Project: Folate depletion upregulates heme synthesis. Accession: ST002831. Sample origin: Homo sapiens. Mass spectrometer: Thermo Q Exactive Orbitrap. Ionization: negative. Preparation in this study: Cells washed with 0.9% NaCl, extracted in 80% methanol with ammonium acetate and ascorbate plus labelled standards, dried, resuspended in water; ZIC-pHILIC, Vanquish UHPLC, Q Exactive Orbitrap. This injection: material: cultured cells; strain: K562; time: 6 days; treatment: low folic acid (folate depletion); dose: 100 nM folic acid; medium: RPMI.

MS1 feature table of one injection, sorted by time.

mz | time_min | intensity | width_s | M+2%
166.054 | 5.23 | 5.5e5 | 287 | -
375.104 | 5.23 | 3.6e5 | 26 | -
373.089 | 5.23 | 2.5e5 | 18 | -
160.061 | 5.23 | 1.9e5 | 30 | -
314.088 | 5.23 | 1.4e5 | 20 | -
281.030 | 5.23 | 1.1e5 | 30 | -
167.035 | 5.23 | 1.1e5 | 33 | -
196.061 | 5.23 | 7.7e4 | 37 | -
225.040 | 5.27 | 3.9e5 | 27 | -
230.030 | 5.31 | 4.7e5 | 23 | -
216.051 | 5.31 | 3.8e5 | 22 | -
245.078 | 5.31 | 2.8e5 | 17 | -
197.045 | 5.31 | 2.2e5 | 28 | -
244.054 | 5.31 | 2.1e5 | 20 | -
171.041 | 5.31 | 2.0e5 | 22 | -
243.062 | 5.31 | 1.8e5 | 21 | -
251.060 | 5.31 | 1.6e5 | 32 | -
200.056 | 5.31 | 1.2e5 | 22 | -
420.078 | 5.31 | 1.0e5 | 16 | -
192.023 | 5.31 | 7.3e4 | 19 | -
246.061 | 5.33 | 5.0e5 | 18 | -
478.084 | 5.34 | 2.8e5 | 14 | -
401.083 | 5.34 | 1.2e5 | 16 | -
125.024 | 5.34 | 1.0e5 | 26 | -
217.046 | 5.34 | 8.9e4 | 33 | -
153.067 | 5.34 | 8.7e4 | 20 | -
449.105 | 5.34 | 8.2e4 | 12 | -
76.970 | 5.38 | 3.9e5 | 82 | -
127.051 | 5.38 | 3.6e5 | 15 | -
109.041 | 5.38 | 3.3e5 | 15 | -
96.977 | 5.38 | 1.6e5 | 82 | -
130.092 | 5.38 | 1.4e5 | 9 | -
406.080 | 5.38 | 1.3e5 | 13 | -
100.988 | 5.38 | 1.2e5 | 26 | -
163.025 | 5.38 | 1.1e5 | 35 | -
303.053 | 5.38 | 9.7e4 | 10 | -
193.025 | 5.38 | 9.3e4 | 26 | -
251.003 | 5.38 | 8.7e4 | 14 | -
374.045 | 5.38 | 8.4e4 | 27 | -
564.092 | 5.38 | 7.7e4 | 9 | -
254.697 | 5.38 | 7.4e4 | 9 | -
418.110 | 5.40 | 7.5e4 | 11 | -
88.004 | 5.41 | 7.5e5 | 30 | -
160.025 | 5.41 | 1.6e5 | 35 | -
156.022 | 5.41 | 1.4e5 | 26 | -
348.057 | 5.41 | 9.5e4 | 16 | -
373.041 | 5.45 | 5.2e5 | 28 | -
144.030 | 5.45 | 4.8e5 | 39 | -
563.089 | 5.45 | 1.7e5 | 39 | -
130.092 | 5.45 | 1.5e5 | 11 | -
146.046 | 5.45 | 1.3e5 | 52 | -
200.006 | 5.45 | 1.2e5 | 28 | -
176.020 | 5.45 | 1.1e5 | 22 | -
311.013 | 5.45 | 1.0e5 | 19 | -
131.084 | 5.45 | 8.9e4 | 17 | -
200.097 | 5.45 | 8.8e4 | 9 | -
225.052 | 5.49 | 1.9e5 | 39 | -
154.051 | 5.49 | 1.7e5 | 37 | -
168.082 | 5.49 | 8.8e4 | 59 | -
424.579 | 5.49 | 8.6e4 | 25 | -
122.967 | 5.49 | 8.0e4 | 50 | -
203.027 | 5.49 | 7.6e4 | 37 | -
257.089 | 5.51 | 8.3e4 | 15 | -
200.029 | 5.52 | 4.6e5 | 28 | -
403.052 | 5.52 | 3.9e5 | 30 | -
96.993 | 5.52 | 2.5e5 | 32 | -
201.017 | 5.52 | 2.1e5 | 39 | -
255.062 | 5.52 | 1.9e5 | 34 | -
165.040 | 5.52 | 1.8e5 | 82 | -
156.037 | 5.52 | 1.8e5 | 41 | -
168.997 | 5.52 | 9.3e4 | 35 | -
312.072 | 5.52 | 9.0e4 | 13 | -
419.094 | 5.52 | 8.6e4 | 27 | -
101.024 | 5.56 | 6.7e5 | 43 | -
200.028 | 5.56 | 2.4e5 | 17 | -
134.046 | 5.56 | 2.2e5 | 46 | -
141.030 | 5.56 | 2.1e5 | 15 | -
80.014 | 5.56 | 1.9e5 | 33 | -
173.056 | 5.56 | 1.6e5 | 15 | -
156.035 | 5.56 | 1.4e5 | 37 | -
97.017 | 5.56 | 1.1e5 | 26 | -
157.027 | 5.56 | 8.0e4 | 37 | -
401.020 | 5.56 | 7.4e4 | 28 | -
232.046 | 5.60 | 2.7e5 | 16 | -
189.976 | 5.60 | 1.2e5 | 39 | -
229.968 | 5.60 | 9.0e4 | 35 | -
200.012 | 5.63 | 4.7e5 | 41 | -
200.007 | 5.63 | 2.1e5 | 20 | -
156.023 | 5.63 | 1.7e5 | 19 | -
646.040 | 5.63 | 1.3e5 | 24 | -
199.944 | 5.63 | 1.2e5 | 20 | -
104.035 | 5.63 | 1.2e5 | 17 | -
200.094 | 5.63 | 1.1e5 | 11 | -
139.999 | 5.67 | 2.7e5 | 41 | -
73.029 | 5.67 | 2.2e5 | 41 | -
100.040 | 5.67 | 1.9e5 | 43 | -
399.068 | 5.67 | 1.1e5 | 40 | -
185.112 | 5.67 | 9.4e4 | 15 | -
439.003 | 5.67 | 8.3e4 | 21 | -
385.041 | 5.69 | 3.4e5 | 6 | -
